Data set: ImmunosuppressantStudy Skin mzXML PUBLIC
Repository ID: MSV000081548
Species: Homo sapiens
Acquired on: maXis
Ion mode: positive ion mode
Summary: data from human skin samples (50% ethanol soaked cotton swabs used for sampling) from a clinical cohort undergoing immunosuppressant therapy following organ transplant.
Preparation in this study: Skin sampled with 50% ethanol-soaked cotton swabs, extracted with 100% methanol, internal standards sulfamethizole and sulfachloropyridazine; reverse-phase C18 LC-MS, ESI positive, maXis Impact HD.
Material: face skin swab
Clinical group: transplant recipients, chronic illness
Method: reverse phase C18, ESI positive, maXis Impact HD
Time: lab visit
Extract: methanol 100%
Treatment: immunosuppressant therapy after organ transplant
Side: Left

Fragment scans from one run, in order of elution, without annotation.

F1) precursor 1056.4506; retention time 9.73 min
89.0596 , 96; 115.0735 , 68; 119.0504 , 83; 133.0861 , 207; 147.0480 , 82; 163.0781 , 116; 207.1040 , 171; 233.1194 , 66; 251.1303 , 112; 255.2327 , 108; 269.2468 , 88; 283.2636 , 70; 1053.4703 , 79; 1053.9697 , 65; 1054.4498 , 572; 1054.5608 , 99; 1054.9491 , 999; 1056.4510 , 546

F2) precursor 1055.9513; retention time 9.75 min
89.0595 , 87; 119.0523 , 114; 133.0858 , 230; 145.0679 , 72; 147.0470 , 81; 159.1012 , 72; 163.0786 , 113; 177.1120 , 138; 189.0927 , 104; 207.1053 , 191; 251.1320 , 99; 255.2333 , 103; 283.2633 , 103; 1052.4709 , 61; 1052.9711 , 77; 1053.4742 , 110; 1053.9802 , 154; 1055.9493 , 999

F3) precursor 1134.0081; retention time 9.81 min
87.0421 , 354; 89.0592 , 371; 119.0531 , 531; 133.0862 , 999; 134.0899 , 192; 145.0694 , 188; 147.0481 , 529; 159.1013 , 189; 163.0783 , 431; 167.0573 , 190; 177.1128 , 377; 189.0948 , 257; 207.1053 , 742; 208.1095 , 245; 221.1392 , 190; 251.1310 , 482; 299.0630 , 285; 1134.0103 , 375

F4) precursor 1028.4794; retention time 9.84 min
89.0589 , 357; 115.0747 , 170; 119.0518 , 606; 133.0856 , 782; 145.0670 , 169; 147.0471 , 388; 159.1007 , 274; 163.0785 , 717; 177.1121 , 442; 189.0933 , 284; 207.1047 , 999; 208.1074 , 135; 221.1357 , 178; 233.1174 , 174; 239.0950 , 246; 251.1294 , 442; 255.2313 , 224; 283.2621 , 396

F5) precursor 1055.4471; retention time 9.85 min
89.0581 , 73; 115.0751 , 68; 119.0512 , 174; 133.0859 , 233; 147.0466 , 138; 159.1010 , 115; 163.0790 , 110; 167.0548 , 76; 177.1114 , 112; 189.0948 , 90; 207.1041 , 196; 221.1376 , 71; 251.1320 , 104; 255.2299 , 87; 283.2604 , 73; 1052.9642 , 117; 1053.4609 , 68; 1055.4464 , 999

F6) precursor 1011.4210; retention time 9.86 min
89.0585 , 143; 119.0519 , 191; 133.0851 , 232; 145.0703 , 79; 147.0466 , 127; 159.1012 , 87; 163.0788 , 102; 167.0570 , 106; 177.1123 , 115; 189.0948 , 143; 207.1040 , 293; 251.1301 , 85; 255.2305 , 140; 283.2614 , 234; 307.2633 , 88; 1008.9380 , 72; 1009.4533 , 124; 1011.4202 , 999

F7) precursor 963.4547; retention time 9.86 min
89.0588 , 308; 119.0517 , 594; 133.0842 , 555; 147.0469 , 408; 159.0990 , 191; 163.0783 , 511; 167.0533 , 180; 177.1124 , 464; 189.0945 , 249; 207.1039 , 712; 239.0959 , 191; 251.1312 , 343; 255.2301 , 598; 281.2454 , 300; 283.2633 , 999; 284.2656 , 181; 311.2953 , 411; 355.0697 , 188

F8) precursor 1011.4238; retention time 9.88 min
89.0595 , 77; 119.0527 , 189; 133.0856 , 310; 145.0688 , 80; 147.0480 , 189; 163.0778 , 146; 167.0546 , 70; 177.1116 , 149; 189.0946 , 93; 207.1052 , 180; 239.0960 , 70; 251.1311 , 111; 255.2342 , 81; 283.2632 , 171; 284.2673 , 59; 1008.9435 , 71; 1009.4426 , 57; 1011.4213 , 999

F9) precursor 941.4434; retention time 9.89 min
89.0583 , 148; 115.0753 , 122; 119.0524 , 278; 133.0857 , 459; 145.0682 , 183; 147.0482 , 323; 163.0798 , 169; 177.1121 , 249; 189.0939 , 168; 207.1052 , 405; 233.1221 , 156; 251.1319 , 154; 255.2311 , 562; 281.2477 , 164; 283.2638 , 999; 284.2662 , 144; 299.0638 , 124; 355.0705 , 139

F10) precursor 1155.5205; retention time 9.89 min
89.0594 , 420; 115.0741 , 161; 119.0514 , 446; 133.0862 , 999; 145.0685 , 174; 147.0461 , 369; 159.1004 , 193; 163.0787 , 420; 175.0967 , 119; 177.1115 , 381; 189.0942 , 170; 207.1044 , 661; 221.1385 , 170; 239.0947 , 120; 251.1326 , 443; 295.1570 , 160; 299.0635 , 151; 1155.5233 , 273

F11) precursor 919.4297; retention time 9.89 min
119.0510 , 235; 133.0857 , 449; 147.0466 , 213; 159.1017 , 145; 163.0784 , 224; 177.1126 , 219; 189.0936 , 161; 207.1048 , 263; 233.1200 , 113; 239.0960 , 164; 251.1323 , 142; 255.2327 , 268; 281.2464 , 196; 283.2638 , 999; 284.2669 , 254; 916.4650 , 125; 916.9750 , 105; 917.4601 , 126

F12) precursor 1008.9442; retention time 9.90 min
89.0590 , 428; 115.0752 , 233; 119.0524 , 689; 133.0852 , 999; 145.0676 , 258; 147.0474 , 746; 149.0442 , 245; 163.0789 , 525; 167.0569 , 203; 177.1124 , 369; 189.0925 , 323; 207.1046 , 884; 239.0956 , 333; 251.1312 , 475; 255.2316 , 245; 283.2632 , 577; 299.0630 , 198; 1008.9413 , 309

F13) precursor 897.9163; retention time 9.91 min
89.0592 , 402; 115.0755 , 317; 119.0518 , 444; 133.0856 , 421; 147.0477 , 394; 159.1010 , 220; 163.0789 , 286; 167.0571 , 194; 177.1107 , 430; 189.0941 , 276; 207.1046 , 383; 239.0944 , 197; 251.1301 , 377; 255.2300 , 185; 281.2479 , 368; 283.2635 , 999; 284.2675 , 353; 311.2944 , 374

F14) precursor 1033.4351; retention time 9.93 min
89.0584 , 70; 119.0519 , 137; 133.0853 , 203; 147.0455 , 131; 159.1014 , 55; 163.0784 , 142; 177.1120 , 61; 189.0932 , 38; 191.0731 , 44; 207.1038 , 119; 233.1210 , 41; 239.0953 , 55; 251.1321 , 89; 255.2300 , 62; 283.2627 , 75; 1030.9583 , 50; 1031.4648 , 41; 1033.4344 , 999

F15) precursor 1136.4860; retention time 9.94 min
89.0587 , 126; 119.0515 , 138; 133.0854 , 245; 147.0469 , 82; 163.0791 , 83; 177.1116 , 180; 189.0929 , 73; 207.1042 , 309; 225.0409 , 52; 239.0968 , 61; 251.1314 , 132; 295.1596 , 54; 339.1838 , 56; 355.0680 , 48; 1133.5060 , 153; 1134.0100 , 76; 1134.5107 , 106; 1136.4835 , 999

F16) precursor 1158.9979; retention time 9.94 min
89.0579 , 126; 119.0515 , 75; 133.0846 , 185; 144.0779 , 54; 147.0461 , 125; 159.1016 , 96; 163.0780 , 134; 164.0775 , 54; 177.1121 , 81; 189.0941 , 97; 207.1057 , 180; 241.0974 , 54; 251.1301 , 194; 283.1767 , 53; 1156.0237 , 131; 1156.5133 , 112; 1157.0210 , 128; 1158.9976 , 999

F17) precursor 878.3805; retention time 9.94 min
119.0518 , 93; 133.0867 , 78; 147.0458 , 88; 163.0784 , 62; 167.0515 , 62; 177.1104 , 73; 189.0923 , 50; 207.1103 , 44; 239.0981 , 66; 252.1304 , 41; 281.2495 , 88; 282.2495 , 47; 283.2628 , 178; 295.1620 , 54; 310.2832 , 45; 875.9896 , 68; 876.4742 , 50; 878.3814 , 999

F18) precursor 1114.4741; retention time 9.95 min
131.0690 , 81; 133.0847 , 292; 147.0450 , 321; 159.1017 , 82; 163.0786 , 95; 166.0890 , 73; 167.0543 , 81; 177.1113 , 155; 189.0939 , 83; 207.1058 , 160; 251.1314 , 81; 265.1277 , 82; 1110.9907 , 78; 1111.9786 , 87; 1112.0453 , 77; 1112.4901 , 79; 1112.5875 , 106; 1114.4685 , 999
